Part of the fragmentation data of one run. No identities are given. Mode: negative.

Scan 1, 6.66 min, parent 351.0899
58.0311  3, 59.0158  6, 88.0423  32, 96.9882  3, 112.0371  3, 114.0224  9, 115.0043  6, 128.0325  3, 129.0297  6, 130.0437  9, 146.0426  6, 147.0274  3, 154.0750  3, 156.0259  9, 173.0178  3, 174.0358  100, 178.0084  6, 196.0198  6

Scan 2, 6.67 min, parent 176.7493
41.9969  12, 58.0311  12, 59.0115  4, 59.0352  12, 61.0154  4, 72.0142  12, 73.0049  4, 88.0410  71, 89.0445  100, 96.9882  4

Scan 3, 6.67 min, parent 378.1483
42.0042  25, 59.0125  100, 88.0384  25, 89.0260  50, 100.0382  75, 101.0258  75, 113.0702  25, 115.0043  25, 119.0322  50, 130.0533  50, 142.0492  25, 143.0407  25, 146.0460  25, 157.0543  25, 174.0432  100, 179.0429  25, 221.0519  25, 244.0541  25

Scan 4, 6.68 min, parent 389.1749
59.0104  33, 88.0357  33, 106.0265  33, 114.0164  33, 131.0760  33, 152.0342  33, 157.0279  33, 168.0198  33, 173.1047  67, 174.0414  100, 178.0085  33, 196.0218  67, 236.0062  33, 269.1205  33, 282.1178  33, 287.1339  100, 329.1547  100, 345.0247  67

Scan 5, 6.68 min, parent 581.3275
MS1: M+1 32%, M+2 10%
174.0395  23, 225.0897  8, 339.1642  8, 355.2417  15, 505.3056  8, 581.3198  100

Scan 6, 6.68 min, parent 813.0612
225.0876  25, 387.0305  25, 415.0129  25, 415.0244  25, 581.3334  100, 582.3264  25, 810.4690  25

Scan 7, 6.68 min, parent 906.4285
464.2450  5, 581.3232  5, 685.3475  33, 686.3484  5, 753.1871  5, 813.0472  10, 888.0586  5, 906.4177  100

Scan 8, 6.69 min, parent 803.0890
174.0247  14, 174.0414  100, 393.0440  14, 415.0358  14, 435.1722  14, 627.9907  14, 628.0505  27, 634.0370  27, 634.0583  27, 775.3674  14, 803.0854  75

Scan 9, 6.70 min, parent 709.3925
174.0357  2, 196.0216  2, 236.0038  1, 373.0171  3, 387.0275  1, 397.0290  2, 415.0125  2, 415.0240  3, 437.2525  2, 437.2702  1, 472.0428  2, 490.0119  1, 535.0128  2, 650.0115  2, 650.0223  2, 679.3457  3, 679.3787  3, 709.3910  100

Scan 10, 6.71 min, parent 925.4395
146.0391  33, 174.0357  33, 241.0057  33, 313.1407  67, 343.1581  33, 388.0482  67, 405.1419  33, 528.0608  33, 579.2444  67, 579.2783  100, 741.0690  67, 741.0958  67, 895.4135  33, 922.5168  67

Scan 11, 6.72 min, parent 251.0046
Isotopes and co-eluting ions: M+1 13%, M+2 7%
43.0027  9, 85.0307  9, 92.9908  4, 101.0228  4, 111.0072  4, 120.9761  4, 129.0216  47, 134.9767  9, 144.9932  4, 155.0129  9, 160.9681  9, 170.9776  4, 188.9878  100, 189.9898  4, 232.9892  4

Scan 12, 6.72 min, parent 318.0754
41.9987  9, 78.9575  9, 99.0511  9, 102.0195  9, 125.0718  19, 128.0324  100, 130.0195  9, 143.0489  19, 152.9919  9, 155.0899  9, 169.0959  9, 171.0383  9, 172.1095  9, 177.0329  19, 188.9840  19, 253.0720  9

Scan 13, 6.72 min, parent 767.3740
252.1430  20, 269.1248  40, 382.2077  20, 438.1932  40, 456.2172  100, 456.2382  40, 457.2021  20, 692.2761  20, 737.3211  20, 737.3478  40, 737.4089  20, 738.3478  20, 749.3811  40, 764.9550  20

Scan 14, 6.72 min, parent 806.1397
346.0403  2, 346.0560  5, 447.9980  28, 448.0308  2, 449.0039  2, 490.0211  100, 490.9827  2, 550.0380  68, 551.0370  7, 564.0594  5, 767.3002  2, 767.3469  12, 767.3781  10, 767.4092  7, 768.3437  2, 788.1111  2, 803.6023  2

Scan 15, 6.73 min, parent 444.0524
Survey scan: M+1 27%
59.0179  33, 96.0053  33, 114.0523  33, 114.0613  67, 115.0524  100, 127.0533  33, 145.0541  33, 180.1010  33, 180.1198  33, 231.0629  67, 253.0318  67, 253.0475  33, 258.1242  33, 345.0217  100, 371.1225  67, 398.2029  67, 428.2030  100, 444.0542  67

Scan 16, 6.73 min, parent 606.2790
174.0449  20, 345.0164  20, 355.1645  20, 385.1720  60, 415.0382  20, 428.1943  20, 460.0186  40, 519.2184  20, 532.1920  20, 561.2230  40, 561.2463  40, 562.2188  20, 606.2720  100

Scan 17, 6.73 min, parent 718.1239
146.0441  41, 337.0503  14, 337.0787  14, 359.0413  27, 447.9951  14, 469.0099  14, 469.0464  14, 550.0314  27, 550.0577  27, 559.0614  14, 562.0289  14, 606.2513  14, 606.2859  55, 607.2862  14, 686.0900  100, 686.1415  27, 687.0914  27, 715.8500  27

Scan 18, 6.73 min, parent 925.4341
146.0458  1, 180.9902  1, 346.0482  4, 346.0665  5, 437.0615  6, 437.0879  11, 437.1085  3, 438.0873  1, 517.0435  1, 518.6166  1, 741.0535  1, 741.0765  1, 768.0866  1, 784.1399  25, 785.1279  2, 785.1554  2, 922.5379  2, 925.4338  100

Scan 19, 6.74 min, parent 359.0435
58.0269  2, 59.0115  2, 100.0396  5, 102.0523  2, 112.0386  2, 115.0058  2, 115.0571  5, 119.0383  2, 128.0310  2, 134.0593  5, 141.9739  2, 143.0743  2, 146.0511  7, 168.0271  100, 272.0977  10, 341.0300  5, 341.0456  5, 359.0391  27

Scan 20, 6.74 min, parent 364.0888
59.0115  40, 129.0202  40, 143.0458  20, 146.0443  40, 159.0293  20, 165.9843  20, 168.0253  100, 177.0406  20, 195.0473  100, 210.0857  40, 272.0908  60, 359.0471  60

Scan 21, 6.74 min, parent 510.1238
179.0467  25, 195.0492  25, 215.0845  25, 243.0301  100, 261.0291  25, 346.0617  100, 359.0391  25, 390.1829  25, 466.1787  25

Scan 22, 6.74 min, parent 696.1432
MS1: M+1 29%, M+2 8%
78.9589  1, 128.0294  1, 146.0460  1, 147.0411  1, 272.9490  1, 346.0512  2, 349.0690  1, 359.0497  2, 397.0070  1, 397.0294  1, 407.9840  1, 408.0067  2, 426.0140  1, 429.0414  2, 540.0466  2, 664.1131  26, 665.1021  1, 696.1347  100

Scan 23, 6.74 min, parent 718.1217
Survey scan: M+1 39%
128.0310  2, 146.0443  2, 337.0508  2, 346.0539  2, 408.0181  2, 429.0211  2, 429.0414  2, 448.0016  2, 540.0237  2, 550.0585  4, 664.0624  2, 664.1095  6, 664.1312  4, 686.0983  14, 693.9602  2, 696.1495  36, 697.1175  2, 718.1159  100

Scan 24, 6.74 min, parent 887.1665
96.9647  6, 146.0409  6, 346.0434  24, 435.7118  6, 437.0826  24, 511.9828  6, 517.0441  6, 718.1046  6, 740.0909  6, 784.1528  100, 785.1486  18, 855.0978  6, 855.1554  18

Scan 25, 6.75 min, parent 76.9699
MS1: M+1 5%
59.9717  100, 76.9676  50

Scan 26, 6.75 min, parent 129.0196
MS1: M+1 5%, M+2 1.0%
85.0308  100

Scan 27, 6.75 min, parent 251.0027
43.0018  7, 73.0422  6, 76.9701  2, 85.0308  9, 88.0384  4, 97.0394  2, 101.0258  4, 101.0767  4, 102.9685  2, 111.0117  4, 111.0221  2, 114.9983  2, 115.0480  2, 129.0186  15, 138.9845  4, 155.0166  13, 160.9719  4, 188.9861  100

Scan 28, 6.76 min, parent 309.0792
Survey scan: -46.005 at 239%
88.0411  24, 93.0424  4, 110.0737  4, 115.0059  8, 132.0237  66, 136.0499  4, 137.0334  8, 146.0376  4, 154.0629  100

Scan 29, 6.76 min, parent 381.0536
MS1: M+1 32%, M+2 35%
72.0083  33, 98.0205  33, 125.0280  33, 127.0519  100, 127.0598  33, 143.0475  33, 154.0123  67, 154.0646  67, 171.0404  67, 175.0086  33, 199.0652  33, 203.0039  33, 205.0210  33, 294.0660  33

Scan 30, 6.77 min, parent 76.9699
59.9717  100, 76.9677  33

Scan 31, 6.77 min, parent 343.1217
59.0115  50, 88.0424  100, 89.0221  100, 118.0501  50, 146.0478  50, 155.0184  50, 168.0253  50, 174.0396  100

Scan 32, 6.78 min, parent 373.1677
88.0411  75, 115.0059  25, 128.0358  25, 132.0270  25, 145.0645  25, 145.0984  25, 154.0681  25, 166.0893  25, 187.0518  25, 187.0825  50, 211.0849  25, 239.1424  25, 257.1548  25, 257.1931  100, 285.2015  25, 329.1497  25, 338.1430  25

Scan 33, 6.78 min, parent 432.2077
59.0158  20, 88.0397  20, 115.0526  40, 145.0611  20, 145.1001  40, 239.1424  20, 240.9973  20, 257.1503  20, 272.1557  20, 284.1750  20, 295.1344  20, 313.0814  40, 314.1738  20, 358.1664  100, 370.1762  40, 388.1650  20, 388.1816  80

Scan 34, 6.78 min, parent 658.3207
96.9661  33, 134.0447  33, 328.0392  67, 346.0540  33, 358.1744  33, 543.2712  33, 543.2909  100, 614.3333  33, 633.0648  67, 633.1107  100

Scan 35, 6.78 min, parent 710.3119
489.1886  14, 489.2104  19, 658.3033  5, 673.2114  10, 686.0654  10, 686.0985  24, 686.1205  10, 687.1000  5, 710.3204  100

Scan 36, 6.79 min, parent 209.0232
40.0148  33, 40.0219  33, 58.0322  33, 61.9873  33, 63.9620  33, 74.0266  100, 82.0310  33, 84.0477  67, 101.0710  33, 128.0278  33, 145.0645  67

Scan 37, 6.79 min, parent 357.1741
59.0115  50, 74.0230  50, 109.0368  50, 115.0541  100, 141.0579  50, 192.9844  50, 251.1559  100, 269.1643  100

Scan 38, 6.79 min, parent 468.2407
88.0358  50, 128.0326  50, 154.0681  100, 195.0473  50, 197.0580  50, 211.1032  50, 223.0747  100, 224.1295  50, 299.0166  50, 352.2238  50, 387.0196  50, 394.2318  50, 438.2291  100, 444.1821  50, 450.2112  50

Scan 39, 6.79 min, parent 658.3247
134.0431  19, 304.0306  10, 328.0188  10, 328.0544  10, 542.2988  10, 542.3348  10, 543.2875  39, 614.3227  10, 633.0363  10, 633.0575  10, 633.0894  10, 655.0697  29, 655.0876  10, 655.2136  10, 658.3176  100

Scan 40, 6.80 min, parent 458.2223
114.0495  8, 115.0480  23, 128.0262  8, 143.0407  8, 145.0611  100, 155.0446  8, 156.0259  8, 167.0740  8, 185.0432  8, 197.0955  8, 224.1084  16, 237.1041  8, 242.1547  16, 258.1111  8, 313.1484  16, 428.2152  31, 428.2269  23, 458.2188  39

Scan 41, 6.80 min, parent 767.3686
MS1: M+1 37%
317.0519  2, 328.0417  2, 335.0622  2, 346.0434  3, 346.0695  3, 397.0182  3, 408.0124  4, 573.0292  3, 664.1131  65, 665.0984  3, 665.1310  2, 686.0873  2, 708.0787  8, 737.3450  3, 749.3282  3, 749.3552  3, 764.9405  2, 767.3713  100

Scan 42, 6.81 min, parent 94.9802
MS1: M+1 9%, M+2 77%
59.9663  10, 75.9650  5, 76.9689  100

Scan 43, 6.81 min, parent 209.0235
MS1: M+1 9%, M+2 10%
58.0322  100, 63.9632  67, 64.9695  33, 74.0278  67, 88.0424  33, 101.0710  100, 101.0781  33, 136.9873  33, 143.0441  33, 145.0662  33

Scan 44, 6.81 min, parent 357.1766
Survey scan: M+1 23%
41.9997  33, 74.0230  33, 115.0043  33, 127.0535  67, 130.0854  33, 134.0447  100, 141.0629  67, 194.1241  33, 212.1355  33, 238.1156  67, 269.1551  33, 271.0881  33, 313.1311  33

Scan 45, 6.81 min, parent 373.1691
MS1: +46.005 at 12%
59.0093  33, 59.0180  100, 70.0285  33, 71.0126  33, 78.9576  33, 88.0410  67, 96.0095  33, 112.0371  33, 114.0270  67, 128.0326  33, 148.0396  33, 151.0845  33, 166.0911  67, 181.0699  67, 257.1593  100, 257.2021  67, 258.1427  67, 338.1662  67

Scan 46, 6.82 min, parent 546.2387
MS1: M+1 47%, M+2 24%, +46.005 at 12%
59.0115  33, 89.0300  33, 100.0340  33, 101.0173  33, 101.0300  33, 119.0322  67, 131.0503  33, 153.0947  100, 153.1051  33, 160.0605  33, 195.0551  33, 210.0939  67, 220.0816  33, 281.1534  67, 325.1418  67, 325.1570  67, 358.1796  67, 388.1843  100

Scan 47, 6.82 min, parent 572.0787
78.9564  9, 87.0039  4, 134.0447  9, 272.9537  9, 290.0916  13, 304.9746  28, 328.0417  4, 328.0595  4, 346.0513  13, 408.0039  22, 436.0786  4, 437.0503  4, 528.2616  4, 546.2325  18, 547.2182  4, 572.0710  100

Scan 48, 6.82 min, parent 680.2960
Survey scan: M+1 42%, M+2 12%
304.9795  11, 328.0264  4, 370.1599  4, 370.1843  8, 408.0125  8, 414.1890  4, 414.2062  8, 555.9601  4, 556.0031  15, 556.9909  8, 572.0172  4, 572.0676  11, 572.0911  8, 572.1550  4, 572.1819  8, 636.2434  8, 636.2612  8, 680.2954  100

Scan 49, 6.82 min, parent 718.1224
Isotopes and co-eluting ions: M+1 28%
132.0285  1, 436.9769  1, 572.0575  1, 583.0762  1, 636.2540  1, 680.2698  4, 686.0652  4, 686.0836  4, 686.1057  3, 718.1235  100

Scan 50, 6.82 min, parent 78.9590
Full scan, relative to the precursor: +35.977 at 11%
62.9636  37, 78.9601  100

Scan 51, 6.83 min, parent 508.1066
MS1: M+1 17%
78.9589  14, 87.0602  7, 96.0082  7, 96.9647  7, 96.9688  14, 114.0150  7, 150.9758  7, 154.0611  14, 200.0577  7, 227.0546  7, 241.0103  14, 346.0539  100, 388.0597  14, 388.1704  7, 418.0930  14, 448.0760  29, 448.0939  29, 508.1050  50

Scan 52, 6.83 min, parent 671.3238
89.0234  33, 100.0354  33, 119.0337  33, 160.0622  33, 252.1746  67, 321.1156  33, 328.0290  33, 346.0434  33, 406.2263  67, 450.2231  67, 450.2350  100, 508.1018  100, 508.1113  33, 627.3326  33

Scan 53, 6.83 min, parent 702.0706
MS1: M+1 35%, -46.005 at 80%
252.1657  6, 406.2320  13, 508.0891  6, 582.3402  6, 671.3132  19, 686.0873  13, 686.1057  6, 699.8582  6, 702.0680  100

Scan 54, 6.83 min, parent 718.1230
447.9957  1, 469.0441  1, 583.0525  1, 671.3278  3, 671.3532  1, 686.0799  6, 702.0419  1, 702.3287  1, 702.3622  1, 715.8246  1, 718.1160  100

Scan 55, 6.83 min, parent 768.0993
437.0092  9, 458.9741  9, 459.9922  9, 525.2269  9, 525.2559  9, 529.0046  9, 573.0124  28, 573.0359  28, 671.3387  9, 672.0815  9, 686.0615  9, 686.0873  9, 686.1277  9, 708.0676  100, 708.1274  9, 718.1010  47, 718.1461  28, 750.3787  19

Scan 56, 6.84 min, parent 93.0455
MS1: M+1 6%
93.0479  100

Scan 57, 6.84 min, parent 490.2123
96.0096  100, 134.0448  15, 153.0322  8, 154.0594  8, 155.0447  8, 172.0913  8, 172.1135  74, 173.0845  8, 179.0506  60, 179.0619  8, 197.0581  15, 202.0721  15, 253.0882  15, 269.1253  86, 299.0920  45, 352.1633  15, 370.1628  15, 490.2118  30

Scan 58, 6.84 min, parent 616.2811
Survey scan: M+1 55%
119.0369  50, 153.0652  25, 153.0791  50, 160.0570  25, 185.0604  25, 225.0498  50, 242.0740  25, 269.0723  25, 307.1700  25, 342.1209  25, 342.1469  100, 354.1226  25, 386.1633  75, 386.1826  50, 395.1895  100, 462.1738  75, 506.2003  100, 572.2527  50

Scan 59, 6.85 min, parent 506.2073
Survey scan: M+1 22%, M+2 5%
74.0254  10, 113.0389  7, 118.0562  12, 127.0503  7, 145.0544  7, 171.0367  20, 171.0551  10, 196.0731  12, 215.0661  10, 225.0540  18, 242.0783  10, 259.0986  10, 286.1017  18, 325.1166  10, 342.1391  100, 386.1661  73, 462.1557  12, 462.1738  23

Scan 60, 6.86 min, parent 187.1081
42.9999  100

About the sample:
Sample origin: Homo sapiens
Mass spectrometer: ABI Sciex 6600 TripleTOF
Preparation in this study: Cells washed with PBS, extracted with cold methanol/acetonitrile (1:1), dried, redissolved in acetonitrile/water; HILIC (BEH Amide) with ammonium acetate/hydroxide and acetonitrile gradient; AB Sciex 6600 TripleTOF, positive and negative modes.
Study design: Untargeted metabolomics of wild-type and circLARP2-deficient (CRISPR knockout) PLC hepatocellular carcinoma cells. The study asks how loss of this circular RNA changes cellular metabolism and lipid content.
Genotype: circLARP2 knockout
Strain: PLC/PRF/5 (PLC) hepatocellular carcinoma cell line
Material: Cultured cells
Sample: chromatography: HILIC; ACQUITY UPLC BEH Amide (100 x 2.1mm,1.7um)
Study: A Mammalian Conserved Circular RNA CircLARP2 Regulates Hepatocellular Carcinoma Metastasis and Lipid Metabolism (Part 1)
